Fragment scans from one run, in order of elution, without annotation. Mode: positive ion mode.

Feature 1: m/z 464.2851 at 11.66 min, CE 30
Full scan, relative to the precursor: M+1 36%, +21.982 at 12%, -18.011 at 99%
|Peak|m/z|Intensität|
|:-:|:-:|:-:|
|1|74.0965|100|
|2|88.1119|94|
|3|64.3375|71|
|4|406.5578|68|
|5|57.3598|64|
|6|148.4118|60|
|7|181.6028|59|
|8|50.7397|59|
|9|407.1011|59|

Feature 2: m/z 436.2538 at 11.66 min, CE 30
|Peak|m/z|Intensität|
|:-:|:-:|:-:|
|1|149.0232|100|
|2|167.0344|19|
|3|74.0968|13|
|4|380.2506|13|
|5|66.0315|11|
|6|270.9683|11|
|7|71.0856|10|

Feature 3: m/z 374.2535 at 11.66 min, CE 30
|Peak|m/z|Intensität|
|:-:|:-:|:-:|
|1|88.1121|100|
|2|59.0603|50|
|3|169.0858|46|
|4|99.0440|44|
|5|74.0964|39|
|6|172.9883|34|

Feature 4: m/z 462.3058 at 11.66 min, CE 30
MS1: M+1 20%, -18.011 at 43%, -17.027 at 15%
|Peak|m/z|Intensität|
|:-:|:-:|:-:|
|1|59.0605|100|
|2|102.1281|85|
|3|88.1120|73|
|4|59.0870|58|
|5|370.4094|50|
|6|221.9570|49|
|7|378.1629|48|
|8|161.1065|48|
|9|304.6890|43|

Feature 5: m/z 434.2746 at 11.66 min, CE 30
|Peak|m/z|Intensität|
|:-:|:-:|:-:|
|1|88.1119|100|
|2|59.0602|75|
|3|227.2346|44|
|4|167.1738|41|
|5|246.8888|39|
|6|237.1903|37|
|7|118.0716|36|

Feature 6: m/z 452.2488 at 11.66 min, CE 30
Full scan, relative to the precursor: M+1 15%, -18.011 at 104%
|Peak|m/z|Intensität|
|:-:|:-:|:-:|
|1|133.0867|100|
|2|89.0592|88|
|3|106.1584|74|
|4|137.7190|71|
|5|51.9028|64|
|6|89.8075|62|
|7|173.2594|62|
|8|94.6748|60|
|9|109.7551|60|

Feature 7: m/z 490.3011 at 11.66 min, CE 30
|Peak|m/z|Intensität|
|:-:|:-:|:-:|
|1|88.1122|100|
|2|59.0603|35|
|3|334.7428|30|
|4|74.0960|27|
|5|65.0662|27|
|6|269.0124|27|
|7|101.0588|26|
|8|395.0015|26|

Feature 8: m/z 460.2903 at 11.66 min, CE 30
|Peak|m/z|Intensität|
|:-:|:-:|:-:|
|1|159.0655|100|
|2|119.0854|92|
|3|88.1120|72|
|4|383.3140|56|
|5|59.0603|51|
|6|102.1274|37|

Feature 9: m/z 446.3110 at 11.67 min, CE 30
|Peak|m/z|Intensität|
|:-:|:-:|:-:|
|1|88.1122|100|
|2|123.0807|50|
|3|392.0071|44|
|4|59.0605|40|
|5|75.9605|38|
|6|83.0526|35|
|7|58.9777|33|

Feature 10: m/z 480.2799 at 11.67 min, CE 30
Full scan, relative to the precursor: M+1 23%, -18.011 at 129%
|Peak|m/z|Intensität|
|:-:|:-:|:-:|
|1|88.1120|100|
|2|147.0454|45|
|3|66.2247|44|
|4|66.5904|41|
|5|57.3197|38|

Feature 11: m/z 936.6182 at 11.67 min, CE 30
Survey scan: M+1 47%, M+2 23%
|Peak|m/z|Intensität|
|:-:|:-:|:-:|
|1|340.3204|100|
|2|123.1173|15|
|3|119.0863|14|
|4|324.0615|12|

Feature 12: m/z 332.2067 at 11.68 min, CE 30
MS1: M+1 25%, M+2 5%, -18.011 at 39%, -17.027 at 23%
|Peak|m/z|Intensität|
|:-:|:-:|:-:|
|1|88.1117|100|
|2|107.6822|40|
|3|161.2233|40|
|4|106.4393|39|

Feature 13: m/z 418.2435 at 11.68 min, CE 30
|Peak|m/z|Intensität|
|:-:|:-:|:-:|
|1|88.1121|100|
|2|60.6042|40|
|3|59.0604|40|
|4|76.5075|39|
|5|50.2408|36|
|6|86.8027|35|
|7|146.2092|35|

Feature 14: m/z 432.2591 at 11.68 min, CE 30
|Peak|m/z|Intensität|
|:-:|:-:|:-:|
|1|88.1120|100|
|2|282.7801|21|
|3|212.0077|18|
|4|226.9147|17|
|5|228.8696|17|

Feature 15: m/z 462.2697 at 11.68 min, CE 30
|Peak|m/z|Intensität|
|:-:|:-:|:-:|
|1|88.1120|100|
|2|102.1279|57|
|3|74.0962|33|
|4|379.3867|32|
|5|144.0924|31|
|6|153.1289|30|
|7|224.1995|29|
|8|134.0385|29|
|9|433.4347|29|
|10|257.8972|27|

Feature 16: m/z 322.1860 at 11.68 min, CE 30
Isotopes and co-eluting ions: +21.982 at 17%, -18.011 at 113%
|Peak|m/z|Intensität|
|:-:|:-:|:-:|
|1|301.4094|100|
|2|223.2670|95|
|3|162.4395|93|
|4|84.8960|91|
|5|78.2164|90|
|6|120.1974|81|

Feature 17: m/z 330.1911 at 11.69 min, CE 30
|Peak|m/z|Intensität|
|:-:|:-:|:-:|
|1|88.1121|100|
|2|82.4031|70|
|3|202.5955|68|
|4|78.0986|59|
|5|242.3290|57|
|6|121.2916|53|
|7|114.0264|52|

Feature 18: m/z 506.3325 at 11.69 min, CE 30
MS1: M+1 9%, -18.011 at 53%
|Peak|m/z|Intensität|
|:-:|:-:|:-:|
|1|88.1121|100|
|2|228.0288|35|
|3|428.0906|33|
|4|110.9265|29|
|5|238.2151|27|

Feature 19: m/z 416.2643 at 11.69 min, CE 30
|Peak|m/z|Intensität|
|:-:|:-:|:-:|
|1|88.1121|100|
|2|120.0900|45|
|3|87.0823|38|
|4|189.9817|29|

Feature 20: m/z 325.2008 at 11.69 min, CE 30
|Peak|m/z|Intensität|
|:-:|:-:|:-:|
|1|143.1919|100|
|2|204.9921|99|
|3|183.6538|96|
|4|217.2364|95|
|5|128.7269|95|
|6|113.1974|95|
|7|78.8539|92|
|8|97.0659|91|
|9|92.4374|85|

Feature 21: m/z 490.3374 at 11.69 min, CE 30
|Peak|m/z|Intensität|
|:-:|:-:|:-:|
|1|88.1117|100|
|2|52.7551|22|
|3|388.6628|21|
|4|135.5237|20|
|5|76.2945|19|
|6|188.8021|18|
|7|176.3331|18|

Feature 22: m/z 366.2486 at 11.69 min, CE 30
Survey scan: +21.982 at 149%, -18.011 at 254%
|Peak|m/z|Intensität|
|:-:|:-:|:-:|
|1|301.2214|100|
|2|123.0806|94|
|3|130.0111|87|
|4|265.1361|85|

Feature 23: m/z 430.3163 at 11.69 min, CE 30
|Peak|m/z|Intensität|
|:-:|:-:|:-:|
|1|88.1120|100|
|2|183.5312|30|
|3|337.2532|28|
|4|61.0638|26|
|5|60.7403|25|
|6|219.3746|24|

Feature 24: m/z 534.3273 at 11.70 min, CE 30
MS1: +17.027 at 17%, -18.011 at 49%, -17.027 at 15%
|Peak|m/z|Intensität|
|:-:|:-:|:-:|
|1|59.0602|100|
|2|88.1124|88|
|3|453.3233|78|
|4|79.7643|75|
|5|186.4997|67|
|6|88.5858|63|

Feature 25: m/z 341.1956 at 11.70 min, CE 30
|Peak|m/z|Intensität|
|:-:|:-:|:-:|
|1|303.1468|100|
|2|150.8585|92|
|3|139.0884|91|
|4|260.8830|91|
|5|265.2733|89|
|6|61.9055|89|
|7|246.0604|87|
|8|82.9245|87|
|9|247.8389|86|
|10|227.7560|83|
|11|88.1120|83|
|12|110.0245|80|
|13|312.8609|80|
|14|240.8148|80|
|15|240.8545|78|
|16|188.7932|78|
|17|71.8968|77|
|18|58.0620|77|
|19|61.9707|76|
|20|50.0545|76|
|21|240.9246|76|
|22|327.6900|76|
|23|56.9049|76|
|24|329.2866|76|
|25|315.8882|75|
|26|59.9621|74|
|27|314.0819|74|
|28|55.0704|74|

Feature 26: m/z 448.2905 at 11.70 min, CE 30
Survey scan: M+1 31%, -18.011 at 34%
|Peak|m/z|Intensität|
|:-:|:-:|:-:|
|1|88.1122|100|
|2|157.3924|19|
|3|132.4106|18|
|4|363.2498|18|

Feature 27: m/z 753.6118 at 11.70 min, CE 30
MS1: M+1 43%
|Peak|m/z|Intensität|
|:-:|:-:|:-:|
|1|184.0733|100|

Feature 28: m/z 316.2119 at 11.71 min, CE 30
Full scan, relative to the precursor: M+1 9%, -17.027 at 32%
|Peak|m/z|Intensität|
|:-:|:-:|:-:|
|1|88.1124|100|
|2|316.2083|94|
|3|168.3719|75|
|4|83.1621|72|
|5|65.4512|71|
|6|51.5290|69|
|7|51.3004|67|
|8|56.6874|67|
|9|51.1780|65|

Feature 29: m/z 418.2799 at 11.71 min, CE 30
|Peak|m/z|Intensität|
|:-:|:-:|:-:|
|1|88.1121|100|
|2|163.0717|53|
|3|382.9683|52|
|4|270.9485|45|
|5|146.9535|39|

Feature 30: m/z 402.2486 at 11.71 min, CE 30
|Peak|m/z|Intensität|
|:-:|:-:|:-:|
|1|88.1120|100|
|2|102.1276|35|
|3|141.2492|27|
|4|77.7848|26|
|5|102.2268|26|
|6|343.5387|26|
|7|151.0760|26|
|8|97.7724|25|
|9|191.6714|22|

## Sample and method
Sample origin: Caenorhabditis elegans
Mass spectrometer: Thermo Orbitrap ID-X Tribrid
Sample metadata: material: whole worms (day 1 adults); method: positive mode lipidomics, C18; medium: NGM plates with OP50, 51 mM NaCl; genotype: osm-8(dr170) mutant; time: day 1 adult; chromatography: Reversed phase; Thermo Accucore Vanquish C18+ UHPLC (100 x 2.1mm, 1.5um)
Project: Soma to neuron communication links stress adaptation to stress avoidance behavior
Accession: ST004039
